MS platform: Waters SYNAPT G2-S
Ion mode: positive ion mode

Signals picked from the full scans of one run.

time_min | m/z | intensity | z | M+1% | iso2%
7.44 | 267.275 | 4.3e2 | - | - | -
7.44 | 267.453 | 4.1e2 | 3 | 49 | -
7.46 | 249.123 | 1.6e3 | - | - | -
7.46 | 154.086 | 1.5e3 | - | - | -
7.46 | 179.118 | 9.9e2 | - | - | -
7.46 | 267.498 | 6.9e2 | - | - | -
7.46 | 128.107 | 6.9e2 | - | - | -
7.46 | 267.706 | 6.8e2 | - | - | -
7.46 | 267.602 | 6.6e2 | - | - | -
7.46 | 267.736 | 4.1e2 | - | - | -
7.48 | 289.115 | 1.7e3 | - | - | -
7.48 | 229.130 | 8.2e2 | - | - | -
7.48 | 267.687 | 6.1e2 | - | - | -
7.48 | 267.552 | 4.1e2 | - | - | -
7.50 | 180.102 | 8.2e2 | - | - | -
7.50 | 267.744 | 4.6e2 | - | - | -
7.50 | 585.286 | 3.8e2 | - | - | -
7.51 | 267.614 | 6.9e2 | - | - | -
7.51 | 723.194 | 6.1e2 | - | - | -
7.51 | 177.101 | 5.7e2 | - | - | -
7.53 | 343.122 | 9.8e2 | - | - | -
7.53 | 303.165 | 5.3e2 | - | - | -
7.56 | 336.108 | 9.7e2 | - | - | -
7.56 | 160.076 | 8.9e2 | - | - | -
7.56 | 159.076 | 5.2e2 | - | - | -
7.56 | 260.124 | 5.1e2 | - | - | -
7.56 | 362.216 | 5.0e2 | - | - | -
7.56 | 242.114 | 4.6e2 | - | - | -
7.58 | 189.123 | 1.4e3 | - | - | -
7.58 | 255.134 | 9.8e2 | - | - | -
7.58 | 208.028 | 9.7e2 | - | - | -
7.58 | 299.151 | 9.2e2 | - | - | -
7.58 | 212.091 | 8.5e2 | - | - | -
7.58 | 276.118 | 8.4e2 | - | - | -
7.58 | 190.016 | 7.6e2 | - | - | -
7.58 | 138.973 | 6.5e2 | - | - | -
7.58 | 256.118 | 6.4e2 | - | - | -
7.58 | 174.076 | 5.9e2 | - | - | -
7.58 | 128.071 | 5.7e2 | - | - | -
7.58 | 269.115 | 5.3e2 | - | - | -
7.58 | 340.159 | 5.3e2 | - | - | -
7.58 | 159.078 | 4.1e2 | - | - | -
7.58 | 309.144 | 4.1e2 | - | - | -
7.58 | 206.102 | 3.9e2 | - | - | -
7.58 | 238.107 | 3.8e2 | - | - | -
7.58 | 268.165 | 3.8e2 | - | - | -
7.59 | 296.161 | 1.5e3 | 1 | 18 | -
7.59 | 211.057 | 1.2e3 | - | - | -
7.59 | 301.140 | 1.1e3 | - | - | -
7.59 | 283.129 | 1.1e3 | - | - | -
7.59 | 213.123 | 1.1e3 | - | - | -
7.59 | 368.154 | 7.2e2 | - | - | -
7.59 | 386.164 | 6.9e2 | - | - | -
7.59 | 341.134 | 6.9e2 | - | - | -
7.59 | 255.103 | 5.9e2 | - | - | -
7.59 | 258.097 | 5.2e2 | - | - | -
7.59 | 188.092 | 4.5e2 | - | - | -
7.59 | 339.155 | 4.3e2 | - | - | -
7.59 | 230.137 | 4.0e2 | - | - | -
7.59 | 252.085 | 3.9e2 | - | - | -
7.59 | 225.087 | 3.8e2 | - | - | -
7.61 | 340.063 | 1.2e3 | - | - | -
7.61 | 306.155 | 9.7e2 | - | - | -
7.61 | 383.203 | 9.7e2 | - | - | -
7.61 | 234.097 | 7.1e2 | - | - | -
7.61 | 320.145 | 7.1e2 | - | - | -
7.61 | 318.131 | 6.8e2 | - | - | -
7.61 | 216.099 | 6.5e2 | - | - | -
7.61 | 501.217 | 6.5e2 | - | - | -
7.61 | 257.114 | 5.5e2 | - | - | -
7.61 | 340.185 | 5.1e2 | - | - | -
7.61 | 386.169 | 5.1e2 | - | - | -
7.61 | 258.110 | 5.1e2 | - | - | -
7.61 | 219.047 | 5.0e2 | - | - | -
7.61 | 244.119 | 4.6e2 | - | - | -
7.61 | 242.103 | 4.0e2 | - | - | -
7.61 | 370.149 | 3.8e2 | - | - | -
7.63 | 190.107 | 1.4e3 | - | - | -
7.63 | 268.118 | 1.3e3 | - | - | -
7.63 | 290.134 | 9.3e2 | - | - | -
7.63 | 264.120 | 9.1e2 | - | - | -
7.63 | 317.171 | 8.1e2 | - | - | -
7.63 | 261.109 | 7.6e2 | - | - | -
7.63 | 275.124 | 7.1e2 | - | - | -
7.63 | 255.106 | 6.2e2 | - | - | -
7.63 | 130.050 | 6.2e2 | - | - | -
7.63 | 313.138 | 6.1e2 | - | - | -
7.63 | 232.118 | 5.9e2 | - | - | -
7.63 | 412.181 | 5.3e2 | - | - | -
7.63 | 222.097 | 5.1e2 | - | - | -
7.63 | 341.171 | 5.0e2 | - | - | -
7.63 | 314.163 | 4.2e2 | - | - | -
7.63 | 210.076 | 3.8e2 | - | - | -
7.63 | 380.156 | 3.8e2 | - | - | -
7.64 | 215.139 | 1.2e3 | - | - | -
7.64 | 260.113 | 7.3e2 | - | - | -
7.64 | 366.110 | 7.0e2 | - | - | -
7.64 | 379.150 | 6.1e2 | - | - | -
7.64 | 204.098 | 5.5e2 | - | - | -
7.64 | 272.125 | 5.2e2 | - | - | -
